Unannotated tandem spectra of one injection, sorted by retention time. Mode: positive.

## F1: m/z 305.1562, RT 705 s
strong (>30%): 305.156
medium (5-30%): 299.722 297.123 288.138 263.912 261.230 257.267 256.266 245.898 238.945 238.078 229.928 225.086 209.054 203.927 190.867 173.855 172.856 168.949 151.869 128.867 85.079 79.978 72.096 63.959 53.026

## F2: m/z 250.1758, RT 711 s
strong (>30%): 250.177
medium (5-30%): 247.893 233.947 233.126 227.958 226.956 222.020 208.941 201.936 197.039 175.143 168.068 143.833 142.956 141.951 134.848
weak (<5%): 248.238 223.009 215.021 211.907 190.930 185.934 183.933 155.978 149.149 121.026 109.102 90.915

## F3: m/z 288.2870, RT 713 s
strong (>30%): 288.286
medium (5-30%): 286.271 271.270 268.337 268.260 267.975 249.154 247.887 245.892 217.863 214.190 207.259 206.795 176.968 174.125 169.124 118.088 100.079
weak (<5%): 269.253

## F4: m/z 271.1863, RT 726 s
strong (>30%): 271.188
medium (5-30%): 269.158 261.745 254.950 249.158 246.020 244.266 237.078 231.070 215.191 198.966 180.171 166.039 159.963 158.960 103.969 71.905 71.893
weak (<5%): 269.180 226.219 191.831 188.994 177.091 156.962 146.079 141.092 126.959 113.964

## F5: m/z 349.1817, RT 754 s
strong (>30%): 349.185
medium (5-30%): 327.840 320.708 310.876 292.140 265.900 249.140 240.851 240.249 219.178 158.971 131.078
weak (<5%): 343.725 331.859 325.865 309.292 284.167 281.896 221.897 216.874

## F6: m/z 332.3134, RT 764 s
strong (>30%): 332.315
medium (5-30%): 324.719 295.911 284.294 238.202
weak (<5%): 328.085 321.378 314.307 308.868 295.853 291.035 290.855 289.788 288.873 286.079 284.331 283.952 239.971 236.745 173.890 158.119 150.163 118.083 77.035

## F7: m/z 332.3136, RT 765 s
strong (>30%): 332.315
medium (5-30%): 314.307 304.379 284.296 281.957 254.053 242.975 199.161 164.836 135.001 122.082 98.043
weak (<5%): 330.143 303.897 286.861 285.299 277.828 254.919 167.005

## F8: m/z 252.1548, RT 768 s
strong (>30%): 252.157
medium (5-30%): 250.194 233.915 226.954 213.920 209.949 209.248 198.115 195.145 194.148 167.914 153.938 140.032 119.956
weak (<5%): 250.109 247.933 236.925 232.927 223.195 208.945 195.911 183.095 181.912 181.068 151.108 140.061 50.000

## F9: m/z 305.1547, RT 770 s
strong (>30%): 305.158
medium (5-30%): 245.078
weak (<5%): 303.176 289.184 287.157 284.925 283.884 276.886 273.314 270.970 263.913 247.086 245.880 243.927 221.876 219.180 216.847 213.141 212.241 209.153 203.174 166.806 147.086 144.854 130.124 110.144 84.005 81.986

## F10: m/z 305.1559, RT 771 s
strong (>30%): 305.156
medium (5-30%): 245.073
weak (<5%): 303.155 293.913 288.868 276.170 266.022 265.947 263.903 247.893 229.150 226.018 220.168 218.865 209.040 204.140 192.871 190.869 185.095 181.914 169.109 162.873 157.011 148.113 146.933 121.028 99.987 92.963

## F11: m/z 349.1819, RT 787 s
strong (>30%): 349.184
medium (5-30%): 325.351 272.988 220.861
weak (<5%): 347.151 346.269 340.412 308.102 304.779 295.901 281.907 275.990 273.041 272.864 269.998 264.969 263.174 261.884 259.157 247.885 225.090 216.988 212.978 195.907 173.969 168.136 129.989 102.084

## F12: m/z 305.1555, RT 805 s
strong (>30%): 305.157
medium (5-30%): 249.182
weak (<5%): 303.200 294.689 289.211 287.926 284.055 282.782 280.870 273.130 271.186 264.962 263.910 263.122 261.127 257.030 241.196 240.884 210.805 207.131 197.121 188.119 155.986 140.960 135.121 133.102 106.080 99.928

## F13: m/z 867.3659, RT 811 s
strong (>30%): 453.167
medium (5-30%): 456.169 455.173 454.171
weak (<5%): 826.155 746.092 684.789 590.659 457.312 457.226 457.181 453.906 453.425 453.377 451.177 442.917 437.190 431.981 401.091 369.248 352.227 320.130 316.848 308.665 250.133 216.847 215.913 197.994

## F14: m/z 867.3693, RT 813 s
strong (>30%): 453.167
medium (5-30%): 455.168 454.170
weak (<5%): 675.053 647.058 633.080 625.920 593.846 536.121 456.181 454.973 454.512 454.323 452.930 451.858 448.918 437.796 437.209 437.169 426.443 419.465 368.082 320.080 303.736 303.334 279.076 210.932

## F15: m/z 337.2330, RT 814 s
strong (>30%): 337.235
medium (5-30%): 239.160
weak (<5%): 335.218 332.854 321.325 315.097 297.086 296.175 276.059 271.121 245.089 237.962 225.096 224.818 216.092 192.162 187.969 179.080 178.054 173.961 159.974 159.939 156.890 145.102 142.976 133.063 122.058 121.933

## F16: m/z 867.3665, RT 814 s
strong (>30%): 454.170 453.169
medium (5-30%): 455.171
weak (<5%): 823.002 755.079 705.100 667.469 456.910 454.100 452.301 444.234 437.189 429.021 420.718 414.872 407.844 395.444 375.918 353.884 341.912 307.809 284.687 268.026 267.863 259.125 255.826 87.880 86.024

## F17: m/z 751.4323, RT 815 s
strong (>30%): 337.236
medium (5-30%): 438.199 437.193 339.249 338.239
weak (<5%): 660.573 509.198 439.182 419.895 339.221 337.292 337.190 336.956 303.346 280.819 237.071 105.138 100.990

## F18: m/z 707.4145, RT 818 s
strong (>30%): 438.194 437.193
medium (5-30%): 293.208
weak (<5%): 638.069 535.892 528.682 474.009 465.425 440.972 440.186 439.199 438.272 437.098 436.330 407.957 370.699 360.270 355.079 340.695 337.159 333.162 331.316 310.132 294.253 294.210 191.184 166.912 122.882

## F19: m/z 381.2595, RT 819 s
strong (>30%): 381.261
medium (5-30%): 379.096 378.651 369.244 365.217 362.048 339.015 335.936 333.253 330.881 324.963 320.063 306.306 301.988 299.996 297.042 253.209 213.162 210.182 203.121 192.988 183.014 171.064
weak (<5%): 355.124 178.107 173.075 151.040 140.929

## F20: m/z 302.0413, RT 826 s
strong (>30%): 299.041 282.243 282.150 280.870 277.061 263.904 258.890 227.882 226.055 222.980 202.871 184.106 142.072 137.034 111.141

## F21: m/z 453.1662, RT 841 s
strong (>30%): 453.165
medium (5-30%): 451.410 435.272 147.869
weak (<5%): 451.287 433.750 421.170 416.011 404.951 397.226 393.344 391.849 387.034 368.991 336.906 332.798 320.835 306.124 277.827 269.860 239.179 235.173 235.106 222.745 204.112 193.162 173.077 141.999

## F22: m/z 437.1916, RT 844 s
strong (>30%): 437.193
medium (5-30%): 422.361 421.358
weak (<5%): 422.233 419.379 408.258 397.180 377.377 357.343 354.149 352.301 343.064 338.304 330.110 326.834 306.971 304.124 252.879 247.164 233.084 225.143 223.054 219.177 198.150 196.099 192.954 164.876 115.116

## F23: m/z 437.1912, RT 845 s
strong (>30%): 437.191
medium (5-30%): 434.396 422.384 412.976 386.071 371.288 320.945 318.696 309.238 309.129 291.955 274.041 200.164 157.996 155.023
weak (<5%): 434.302 433.384 419.334 380.157 376.916 327.759 308.091 305.156 302.880 220.003 194.109 171.140 141.961

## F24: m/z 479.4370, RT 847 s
strong (>30%): 479.441
medium (5-30%): 477.431 464.408 462.427 461.428 460.281 459.770 447.797 437.979 422.351 421.354 417.248 414.811 408.423 366.229 338.275 337.272 321.331 319.062 309.210 284.848 270.109 263.240 236.197 218.065 181.142 173.004 143.929

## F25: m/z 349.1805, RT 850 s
strong (>30%): 349.182
medium (5-30%): 347.243 331.257 331.228 325.875 301.849 281.906 271.189 237.134 210.092 167.022 152.963 151.039 143.185 115.022

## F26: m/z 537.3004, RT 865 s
strong (>30%): 537.303
medium (5-30%): 499.061 493.784 493.072 461.428 441.176 429.215 339.065 296.178 229.042 181.110
weak (<5%): 255.202

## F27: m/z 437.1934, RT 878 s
strong (>30%): 437.195
medium (5-30%): 422.369 421.364 420.939 420.253 398.077 391.177 383.311 375.216 373.802 370.857 370.167 364.256 358.356 349.864 339.352 339.283 333.286 333.217 320.872 310.164 303.041 287.900 275.200 263.245 259.885 185.105 127.150

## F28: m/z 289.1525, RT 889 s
strong (>30%): 289.152
medium (5-30%): 251.100 233.090 196.928 177.027
weak (<5%): 263.896 260.141 234.103 223.253 202.248 196.094 160.142 143.869 113.052 107.914 93.128

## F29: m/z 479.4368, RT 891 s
strong (>30%): 479.434 461.426 321.322
medium (5-30%): 477.427 476.316 473.146 463.392 462.432 461.487 460.000 459.215 457.149 442.271 436.992 435.774 422.366 421.820 421.365 417.331 322.341 320.325 226.140 225.146 217.102 216.053 154.058 139.012 125.111

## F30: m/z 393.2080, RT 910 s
strong (>30%): 393.210
medium (5-30%): 391.208 390.718 390.304 377.311 370.113 345.998 342.170 330.157 325.871 319.187 310.289 308.843 305.182 291.235 271.206 268.179 240.039 237.170 224.203 219.195 189.043 173.077 172.060 96.935 79.085
weak (<5%): 270.191 219.133

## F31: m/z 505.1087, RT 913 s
strong (>30%): 173.020
medium (5-30%): 479.058 439.230 371.039 355.076 347.180 323.054 287.008 227.024 205.051 191.027 175.028 174.084 174.022 164.024 152.049 151.042 111.124 95.963
weak (<5%): 503.375 439.147 376.044 324.057 272.233 239.018 129.128 100.911 91.945

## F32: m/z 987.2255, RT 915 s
strong (>30%): 506.116 505.111 173.019
medium (5-30%): 526.907 507.225 491.243 375.110 356.091 355.079 323.053 226.955 205.041 174.022 83.881 81.980
weak (<5%): 984.224 907.554 787.141 686.419 623.427 504.924 436.427 408.864 206.052 158.960 151.037 150.026 80.072

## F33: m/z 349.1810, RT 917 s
strong (>30%): 349.183
medium (5-30%): 347.220
weak (<5%): 347.255 347.183 347.116 346.027 331.221 315.856 314.973 310.050 309.182 304.802 294.081 289.871 283.830 281.248 264.955 256.998 252.987 233.090 229.979 228.112 224.239 217.225 189.106 144.070 141.047 110.104

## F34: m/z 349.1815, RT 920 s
strong (>30%): 349.182
medium (5-30%): 347.183 339.340
weak (<5%): 347.268 347.216 281.902 189.889 178.955

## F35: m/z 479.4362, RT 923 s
strong (>30%): 479.439 461.429
medium (5-30%): 476.317 463.422 462.430 459.800 459.425 451.232 431.804 422.360 421.362 418.793 418.206 405.362 337.122 327.994 322.332 321.327 320.322 315.157 299.265 266.796 265.915 173.080 167.095 162.879 125.106 109.104

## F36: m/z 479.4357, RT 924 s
strong (>30%): 479.437 461.426
medium (5-30%): 477.427 462.427 421.355 321.328
weak (<5%): 477.282 463.437 424.370 423.359 422.368 421.981 417.258 396.262 360.968 351.125 299.171 289.234 257.918 241.740 227.154 223.155 189.780 154.053 132.870 127.098 111.082 103.056

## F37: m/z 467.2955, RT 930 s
strong (>30%): 467.293
medium (5-30%): 465.241 457.931 449.837 445.839 444.752 416.505 397.463 369.384 260.246 239.003 184.886 129.988 96.033
weak (<5%): 329.241 247.095 185.117 173.082

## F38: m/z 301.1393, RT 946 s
strong (>30%): 301.141
medium (5-30%): 299.352 299.252 290.242 286.062 283.179 281.219 280.868 275.200 263.229 261.176 259.901 239.137 236.207 219.862 213.124 190.914 189.101 179.918 156.138 113.992
weak (<5%): 299.137

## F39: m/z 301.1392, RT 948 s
strong (>30%): 301.141
medium (5-30%): 299.206 283.176
weak (<5%): 299.287 299.114 298.898 295.004 277.056 276.308 273.934 267.988 259.170 247.241 244.865 242.141 235.872 208.101 198.154 197.172 196.117 195.972 188.877 177.113 162.976 159.969 150.056 136.088 112.989

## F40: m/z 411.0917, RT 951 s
strong (>30%): 411.092
medium (5-30%): 368.144 365.168 360.894 357.160 352.153 339.286 323.122
weak (<5%): 406.327 395.309 386.843 357.337 357.089 352.848 330.237 313.203 309.208 291.997 271.151 78.907

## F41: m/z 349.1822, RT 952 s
strong (>30%): 349.182
medium (5-30%): 342.320 310.324 309.091 306.155 255.045 248.148 248.082 247.083 223.215 213.001 211.016 160.129 151.118 148.960 135.107
weak (<5%): 347.027 335.275 116.032

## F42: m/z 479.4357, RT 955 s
strong (>30%): 479.440 461.426
medium (5-30%): 476.401 474.115 472.071 471.777 464.425 462.431 459.418 445.355 428.680 423.401 422.366 421.364 421.193 392.474 360.966 321.328 319.302 317.299 258.901 228.164 225.148 217.135 133.981 131.087 126.113 119.049

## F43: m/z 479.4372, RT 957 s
strong (>30%): 479.441 462.431 461.429
medium (5-30%): 477.433 462.002 459.413 458.987 452.139 441.308 424.372 422.374 421.367 420.005 417.768 380.979 363.796 361.700 321.326 226.155 225.145 220.887 183.907 178.142 168.072 167.067 151.069 125.106 105.921

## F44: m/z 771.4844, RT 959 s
strong (>30%): 771.484
medium (5-30%): 662.786 652.207 432.308 362.919 313.276 250.039 175.147 151.044 145.024 106.951
weak (<5%): 768.574 699.907 686.352 575.124 566.797 497.354 492.422 471.079 374.806 337.264 325.242 294.949 291.218 265.756 263.160 226.952 216.935

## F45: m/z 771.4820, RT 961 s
strong (>30%): 771.488
medium (5-30%): 768.552 768.133 430.916
weak (<5%): 769.365 768.469 759.689 739.489 735.328 704.950 646.258 585.090 535.245 498.907 494.580 493.270 492.139 485.030 465.205 435.205 423.862 419.220 351.144 309.238 307.096 301.148 247.236 226.950

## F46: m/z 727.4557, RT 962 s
strong (>30%): 727.460
medium (5-30%): 686.433 301.140
weak (<5%): 707.527 695.487 687.445 685.441 679.990 548.990 545.861 527.355 516.828 497.395 470.959 468.319 457.830 456.452 456.048 425.836 379.886 359.239 321.167 271.150 265.974 228.967 226.943 213.205 213.103

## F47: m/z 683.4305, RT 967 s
strong (>30%): 683.433
weak (<5%): 681.581 680.500 679.691 667.480 661.247 638.308 598.343 597.102 594.701 583.317 499.689 498.240 486.668 475.211 446.422 445.002 428.436 414.982 395.234 377.269 376.199 362.211 329.250 250.178 199.092 184.106 171.073

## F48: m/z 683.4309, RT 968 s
strong (>30%): 683.432
weak (<5%): 679.474 678.636 677.226 657.631 652.222 614.193 613.400 598.321 597.327 592.164 577.365 563.012 543.765 485.205 428.328 299.237 287.156 246.105 242.949 242.921 231.107 230.115 216.097 214.112 213.065 201.108 77.961

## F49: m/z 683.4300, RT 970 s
strong (>30%): 683.434
weak (<5%): 668.538 651.410 650.156 648.315 629.291 624.233 619.637 618.830 598.351 597.340 595.871 485.382 463.229 426.214 421.216 419.240 388.916 372.245 362.938 337.119 217.093 215.148 205.111 184.896 177.913 166.062 112.051

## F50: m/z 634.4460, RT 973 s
strong (>30%): 634.450 632.536 632.426 622.450 607.755 565.117 553.341 550.718 526.726 521.118 491.367 448.839 437.984 430.911 362.915 353.274 335.794 312.288 297.234 294.198 269.011 248.218 226.948 177.107

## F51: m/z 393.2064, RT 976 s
strong (>30%): 393.206
medium (5-30%): 391.273 377.319 375.287 357.670 351.150 346.141 335.257 332.870 311.236 303.129 299.250 293.184 292.772 287.993 280.880 271.153 253.202 225.833 207.159 198.972 198.781 177.167 156.093 155.011 149.023 108.135

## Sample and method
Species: Peltigera hymenina (lichen)
MS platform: maXis
Study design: Surface scrapes from 110 spots of a single Peltigera lichen piece were extracted and analysed by LC-MS/MS to map small molecules and assign them to the microbial producers. The runs are spatial samples of one specimen, with no treatment groups.
Extract: 50:50 acetonitrile/water
Method: UHPLC C18, Maxis Q-TOF, positive ESI
Material: lichen surface scrape
Title: Peltigera sp Lichen Average Surface Scrape
MassIVE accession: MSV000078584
